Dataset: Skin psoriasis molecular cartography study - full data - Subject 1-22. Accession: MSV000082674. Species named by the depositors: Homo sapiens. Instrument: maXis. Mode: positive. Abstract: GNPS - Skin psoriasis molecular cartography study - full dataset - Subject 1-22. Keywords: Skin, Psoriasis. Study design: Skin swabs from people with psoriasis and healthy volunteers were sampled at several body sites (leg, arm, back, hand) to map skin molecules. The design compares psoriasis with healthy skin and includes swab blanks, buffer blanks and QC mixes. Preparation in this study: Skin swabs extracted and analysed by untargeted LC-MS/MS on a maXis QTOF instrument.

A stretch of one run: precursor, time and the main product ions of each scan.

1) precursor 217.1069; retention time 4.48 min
- Dominant [above 33% of base peak]: 83.0889, 111.0455, 125.1109, 129.0505, 151.9302, 155.0703, 155.1398, 173.0806, 183.0935, 199.0950, 217.1108
- Intermediate [8-33%]: 173.0039, 199.1679

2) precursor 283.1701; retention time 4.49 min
- Dominant [above 33% of base peak]: 107.0485, 121.0649, 123.0836, 147.0762, 181.1217, 189.1256, 246.0744, 266.1421, 267.1664, 283.1724
- Intermediate [8-33%]: 175.1073, 239.1355, 264.1024, 267.2004

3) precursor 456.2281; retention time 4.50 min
- Dominant [above 33% of base peak]: 95.0843, 147.1148, 153.0915, 217.1267, 217.1736, 235.1771, 253.1505, 255.0995, 358.8465, 403.2128, 421.2538, 421.3273, 441.2167, 456.2260

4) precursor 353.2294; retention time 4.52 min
- Dominant [above 33% of base peak]: 353.2285
- Intermediate [8-33%]: 79.9603, 91.0503, 121.0638, 191.0873, 193.0959, 212.0826, 231.1005, 239.1231, 251.1017, 277.1372, 289.7441, 351.1727, 351.2112

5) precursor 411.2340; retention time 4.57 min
- Dominant [above 33% of base peak]: 394.2343, 411.2360
- Intermediate [8-33%]: 101.0578, 114.0976, 191.1041, 225.1171, 231.1220, 241.0734, 255.1665, 276.9094, 323.1870, 351.2206, 387.2005, 409.2274

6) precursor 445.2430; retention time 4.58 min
- Dominant [above 33% of base peak]: 109.1039, 133.0652, 165.1234, 185.1168, 206.1268, 216.8956, 249.2407, 285.1877, 297.1308, 314.6667, 372.2213, 385.2158, 411.2520, 411.3131

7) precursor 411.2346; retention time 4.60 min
- Dominant [above 33% of base peak]: 393.2322, 411.2354
- Intermediate [8-33%]: 127.0732, 149.1328, 169.0989, 175.0759, 179.1422, 197.1393, 203.1096, 214.0824, 219.1028, 261.1714, 334.2299, 375.2188

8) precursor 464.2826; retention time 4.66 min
- Dominant [above 33% of base peak]: 97.1022, 105.0717, 122.0985, 125.0953, 227.1346, 241.1370, 249.0490, 259.1465, 318.2132, 335.2298, 427.2463, 429.2470, 431.2353, 461.2061

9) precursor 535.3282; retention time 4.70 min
- Dominant [above 33% of base peak]: 132.0968, 151.1105, 155.1077, 182.0674, 221.1348, 260.9592, 291.1605, 417.2770, 485.2489, 497.2820, 504.4494, 525.7168, 532.3019, 533.2662

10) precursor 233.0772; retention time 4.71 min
- Dominant [above 33% of base peak]: 217.1081
- Intermediate [8-33%]: 111.0440, 127.1089, 155.0680, 171.1497, 174.0828, 181.0843, 188.0002, 189.1659, 211.0880, 215.1568, 218.1120, 221.0756, 233.0770

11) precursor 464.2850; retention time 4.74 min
- Dominant [above 33% of base peak]: 149.0612, 187.0745, 199.0669, 203.1276, 217.1002, 227.1230, 245.1317, 247.0982, 260.1568, 341.1073, 413.2055, 429.2393, 430.2587, 462.2567

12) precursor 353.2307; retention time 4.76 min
- Dominant [above 33% of base peak]: 171.1030, 173.0955, 180.0292, 197.0359, 199.1708, 251.0516, 257.1262, 291.1572, 300.9774, 323.0831, 335.2299, 335.2918, 341.0716, 351.2151

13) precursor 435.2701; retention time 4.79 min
- Dominant [above 33% of base peak]: 101.0598, 114.1040, 125.0932, 165.0927, 195.0431, 225.1140, 227.1259, 336.2391, 345.3587, 397.1921, 399.2411, 415.2737, 433.2639, 435.2749

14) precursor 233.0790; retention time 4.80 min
- Dominant [above 33% of base peak]: 173.0803, 174.0856, 215.1599, 217.1069, 233.0823
- Intermediate [8-33%]: 155.0731, 156.0078, 179.0836, 190.1379, 208.9965, 214.1230, 218.1093
- Minor [below 8%]: 97.9484, 222.0256

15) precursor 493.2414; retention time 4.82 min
- Dominant [above 33% of base peak]: 493.2401
- Intermediate [8-33%]: 118.0858, 175.0759, 183.1061, 187.1183, 227.1439, 249.1098, 284.1512, 298.1184, 303.2028, 305.1373, 306.1488, 406.2247, 490.2456

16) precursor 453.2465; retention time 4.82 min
- Dominant [above 33% of base peak]: 451.2328, 453.2429
- Intermediate [8-33%]: 109.1018, 160.9933, 209.1238, 235.1255, 249.1560, 277.1674, 375.1996, 401.2397, 403.1534, 413.1334, 437.2425, 441.0251

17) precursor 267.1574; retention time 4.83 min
- Dominant [above 33% of base peak]: 107.8698, 114.0594, 151.0667, 159.1171, 163.1470, 231.1673, 239.1143, 246.1121, 251.0391, 267.1548
- Intermediate [8-33%]: 123.0781, 149.0940, 181.1219, 191.1756

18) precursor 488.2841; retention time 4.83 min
- Dominant [above 33% of base peak]: 227.1260, 228.1386, 319.2250, 387.1457, 453.2416, 453.2811, 453.3397, 471.2549
- Intermediate [8-33%]: 167.0731, 248.1497, 283.1458, 354.2373, 443.4666, 473.7528

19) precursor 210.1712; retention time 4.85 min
- Dominant [above 33% of base peak]: 82.0647, 100.0993, 105.0344, 125.0599, 138.1441, 149.0609, 165.1362, 167.1426, 175.0970, 175.1480, 181.0846, 188.0032, 191.1097, 191.1482

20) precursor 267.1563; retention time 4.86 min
- Dominant [above 33% of base peak]: 117.0512, 119.0860, 123.1156, 155.1054, 161.0943, 173.0852, 215.1834, 245.0436, 248.9020, 256.1074, 263.7383, 267.1569
- Intermediate [8-33%]: 111.0415, 135.1140

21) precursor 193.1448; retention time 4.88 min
- Dominant [above 33% of base peak]: 75.8981, 82.0666, 83.0717, 84.0787, 93.0712, 117.0877, 133.9265, 135.1162, 136.1187, 137.1271, 151.9451, 161.0740
- Intermediate [8-33%]: 87.0418

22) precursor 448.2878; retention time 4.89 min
- Dominant [above 33% of base peak]: 133.0656, 227.1274, 243.1597, 413.2533
- Intermediate [8-33%]: 120.0924, 123.1137, 127.0821, 147.0661, 237.1048, 245.1428, 330.1101, 412.3008, 414.2542, 415.2328

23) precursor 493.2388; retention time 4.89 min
- Dominant [above 33% of base peak]: 493.2370
- Intermediate [8-33%]: 133.0627, 178.1244, 190.9061, 237.1078, 287.1244, 288.0447, 474.2718, 475.3331, 490.2848, 491.2864
- Minor [below 8%]: 97.0670, 139.0707, 308.1344

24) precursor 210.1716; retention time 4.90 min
- Dominant [above 33% of base peak]: 124.0237, 149.0580, 193.1955
- Intermediate [8-33%]: 100.0987, 123.0868, 151.0958, 164.1514, 175.1284, 176.0952, 193.0380, 194.9791, 195.1262, 210.1706
- Minor [below 8%]: 178.0554

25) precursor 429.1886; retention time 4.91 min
- Dominant [above 33% of base peak]: 97.1003, 99.0434, 107.0844, 119.0895, 125.0954, 133.0627, 227.1246, 237.1905, 238.1160, 243.1518, 314.0636, 314.1517, 363.1752, 413.2533

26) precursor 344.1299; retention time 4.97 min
- Dominant [above 33% of base peak]: 344.1294
- Intermediate [8-33%]: 95.0815, 109.1038, 111.0414, 127.0754, 155.0694, 251.0824, 254.2526, 255.0553, 273.2528, 280.1075, 292.1521, 309.2069, 336.1443

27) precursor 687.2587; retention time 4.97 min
- Dominant [above 33% of base peak]: 687.2614
- Intermediate [8-33%]: 111.0435, 177.0596, 235.0889, 261.1478, 280.2649, 289.1831, 307.0364, 315.1358, 316.1247, 316.2856, 561.5605, 651.5866, 685.3420

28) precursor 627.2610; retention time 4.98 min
- Dominant [above 33% of base peak]: 280.2646, 316.2845, 627.2656
- Intermediate [8-33%]: 123.1156, 148.0883, 189.1223, 229.1256, 250.2417, 281.2665, 317.2896, 339.1214, 415.0347, 467.7660, 624.0452

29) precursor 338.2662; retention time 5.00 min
- Dominant [above 33% of base peak]: 338.2680
- Intermediate [8-33%]: 162.0721, 181.1219, 187.1182, 189.1059, 202.0994, 210.0813, 224.1367, 231.1401, 297.1135, 301.2259, 323.1475, 330.6885, 336.2218

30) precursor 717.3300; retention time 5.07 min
- Dominant [above 33% of base peak]: 101.0757, 120.0802, 134.0645, 173.1321, 179.1101, 201.0944, 248.1401, 258.1376, 374.2180, 376.2359, 383.2398, 620.1179, 715.4053, 717.3252

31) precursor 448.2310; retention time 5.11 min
- Dominant [above 33% of base peak]: 133.0634, 297.1336, 298.1380
- Intermediate [8-33%]: 104.0938, 121.0682, 129.0573, 155.0655, 177.0540, 293.1311, 337.1652, 402.2552, 413.2459, 413.3025, 431.2079

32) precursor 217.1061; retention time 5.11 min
- Dominant [above 33% of base peak]: 153.1234, 156.9700, 193.0959, 217.1079
- Intermediate [8-33%]: 111.0413, 123.0801, 148.9942, 153.0889, 173.0744, 199.0949, 200.1088, 205.1230

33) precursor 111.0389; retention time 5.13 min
- Dominant [above 33% of base peak]: 87.0028, 88.0089, 99.0147
- Intermediate [8-33%]: 97.0246, 97.0827, 100.0729

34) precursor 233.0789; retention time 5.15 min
- Dominant [above 33% of base peak]: 79.0228, 111.0428, 133.0742, 216.8309, 217.1072, 218.1091, 233.0756
- Intermediate [8-33%]: 155.0681, 211.0880, 231.2518
- Minor [below 8%]: 221.2116

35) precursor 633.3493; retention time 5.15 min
- Dominant [above 33% of base peak]: 175.1442, 183.1151, 191.1039, 213.1134, 237.1140, 348.1793, 411.7523, 427.1868, 588.1788, 597.3202, 601.4730, 615.3380, 615.8282, 630.8568

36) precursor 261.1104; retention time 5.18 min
- Dominant [above 33% of base peak]: 97.8540, 119.0837, 133.0604, 169.0962, 169.1246, 179.0915, 192.0477, 197.0665, 207.1381, 214.9819, 217.1062, 225.1794, 227.1976, 241.1040

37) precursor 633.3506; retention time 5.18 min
- Dominant [above 33% of base peak]: 149.0938, 165.1028, 185.0976, 213.1128, 275.2014, 293.1142, 321.2026, 349.1926, 445.2383, 492.2807, 599.3394, 615.3290, 631.3572, 631.4111

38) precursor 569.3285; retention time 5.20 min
- Dominant [above 33% of base peak]: 569.3253
- Intermediate [8-33%]: 84.0849, 143.1085, 161.1369, 193.1225, 217.0711, 391.2633, 409.2229, 411.2925, 441.2209, 455.1849, 519.3502, 537.3581, 567.3447

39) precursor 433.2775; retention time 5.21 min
- Dominant [above 33% of base peak]: 87.0992, 95.0834, 121.0595, 134.0875, 136.0884, 143.0919, 162.0619, 175.0652, 185.1247, 195.1373, 217.1427, 229.1374, 343.1999, 369.2277

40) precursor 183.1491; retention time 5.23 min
- Dominant [above 33% of base peak]: 115.0338, 123.0394, 123.0846, 123.1177, 125.0598, 125.9818, 146.0630, 156.1395, 159.9688, 183.1460

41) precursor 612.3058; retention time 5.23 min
- Dominant [above 33% of base peak]: 123.0822, 128.1083, 156.0797, 157.0623, 175.1441, 176.0767, 197.1000, 341.2367, 395.2528, 423.1933, 437.2290, 597.2388, 609.3282, 612.3111

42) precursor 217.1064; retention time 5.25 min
- Dominant [above 33% of base peak]: 118.0296, 126.0555, 155.0706, 173.0746, 186.0862, 186.1133, 189.1660, 193.0574, 207.0238, 217.1064
- Intermediate [8-33%]: 174.8365, 180.1119

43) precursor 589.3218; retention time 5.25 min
- Dominant [above 33% of base peak]: 123.0427, 161.1017, 171.1030, 193.1569, 228.1786, 247.1516, 301.1430, 399.2389, 400.2326, 401.2269, 413.1655, 430.2123, 587.3548, 587.3885

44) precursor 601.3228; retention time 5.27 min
- Dominant [above 33% of base peak]: 127.0754, 165.1233, 171.0990, 227.1265, 397.2249, 413.2173, 583.3085
- Intermediate [8-33%]: 89.1014, 136.0815, 228.1331, 231.2307, 250.1170, 311.2762, 415.2938

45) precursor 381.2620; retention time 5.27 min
- Dominant [above 33% of base peak]: 86.0689, 223.1319, 251.1241, 271.1176, 359.1405, 365.2278, 379.2497, 381.2675
- Intermediate [8-33%]: 129.0529, 175.1127, 209.1172, 295.1123, 310.3124, 365.2734

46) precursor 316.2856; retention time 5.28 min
- Dominant [above 33% of base peak]: 95.0853, 101.0857, 133.0926, 149.0586, 150.0625, 159.1195, 171.1203, 177.1627, 200.1034, 209.0913, 238.0793, 251.1682, 279.2297, 316.2897

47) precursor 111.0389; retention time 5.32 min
- Dominant [above 33% of base peak]: 74.9399, 97.0298, 99.9656, 106.0359
- Intermediate [8-33%]: 105.0168

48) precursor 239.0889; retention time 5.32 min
- Dominant [above 33% of base peak]: 239.0888
- Intermediate [8-33%]: 105.0413, 133.0812, 163.0759, 164.0751, 181.1540, 191.1068, 194.0836, 201.0776
- Minor [below 8%]: 181.0818

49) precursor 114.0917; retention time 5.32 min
- Dominant [above 33% of base peak]: 114.0914
- Minor [below 8%]: 81.4319

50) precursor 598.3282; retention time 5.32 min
- Dominant [above 33% of base peak]: 171.1031, 319.2427, 409.2188, 598.3204
- Intermediate [8-33%]: 179.0677, 181.1272, 197.0834, 223.1349, 229.0503, 240.1513, 407.1988, 515.9267, 565.3033, 580.2941

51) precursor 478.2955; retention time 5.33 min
- Dominant [above 33% of base peak]: 217.1441, 227.1281, 245.1362, 443.2606, 444.2706
- Intermediate [8-33%]: 115.1106, 138.0715, 153.0965, 171.0979, 233.0754, 273.1630, 377.2624, 403.2171, 407.2550

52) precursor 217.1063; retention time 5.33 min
- Dominant [above 33% of base peak]: 100.0769, 111.0425, 153.0891, 160.9907, 173.0803, 183.1017, 186.1053, 196.1273, 199.0952, 208.1180, 217.1028
- Intermediate [8-33%]: 154.8232

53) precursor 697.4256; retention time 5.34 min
- Dominant [above 33% of base peak]: 143.1080, 437.1888, 697.4304
- Intermediate [8-33%]: 142.0760, 169.1352, 179.0731, 191.1042, 305.1549, 423.2029, 438.2003, 449.2880, 645.3349, 695.3710, 695.4140

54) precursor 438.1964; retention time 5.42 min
- Dominant [above 33% of base peak]: 101.0597, 107.0824, 123.1221, 166.0570, 179.1714, 180.1440, 208.1064, 276.1158, 295.1156, 297.1408, 372.2901, 379.2458, 401.2793, 438.1988

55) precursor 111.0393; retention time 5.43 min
- Dominant [above 33% of base peak]: 88.0211, 96.0084

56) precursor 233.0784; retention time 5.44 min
- Dominant [above 33% of base peak]: 95.0854, 101.0618, 111.0477, 155.0670, 181.0818, 192.9885, 201.0438, 218.1123, 223.1260, 233.0783
- Intermediate [8-33%]: 131.0889, 199.0980, 216.1379, 217.1052

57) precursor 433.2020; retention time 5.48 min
- Dominant [above 33% of base peak]: 101.0587, 113.0446, 155.0671, 173.0835, 199.0979, 208.0978, 217.0623, 284.1342, 312.6666, 317.1504, 322.1476, 336.2790, 377.2739, 424.2419

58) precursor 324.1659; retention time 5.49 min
- Dominant [above 33% of base peak]: 98.9821, 99.0790, 107.0824, 175.0758, 183.1366, 189.0266, 189.1687, 201.0916, 204.8841, 205.1573, 238.1345, 243.1643, 305.2310, 306.1382

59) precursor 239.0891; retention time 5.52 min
- Dominant [above 33% of base peak]: 99.0829, 181.0120, 182.1237, 185.0895, 214.9906, 239.0890
- Intermediate [8-33%]: 117.0897, 123.1154, 163.0719, 164.0775, 203.1859, 205.1230, 207.1266, 223.1227

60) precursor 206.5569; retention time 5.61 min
- Dominant [above 33% of base peak]: 105.0336, 195.0481, 198.0556
- Intermediate [8-33%]: 106.0358, 133.1017, 160.9881, 179.0001, 186.9685, 197.0208, 204.0547, 204.0659
- Minor [below 8%]: 107.1050
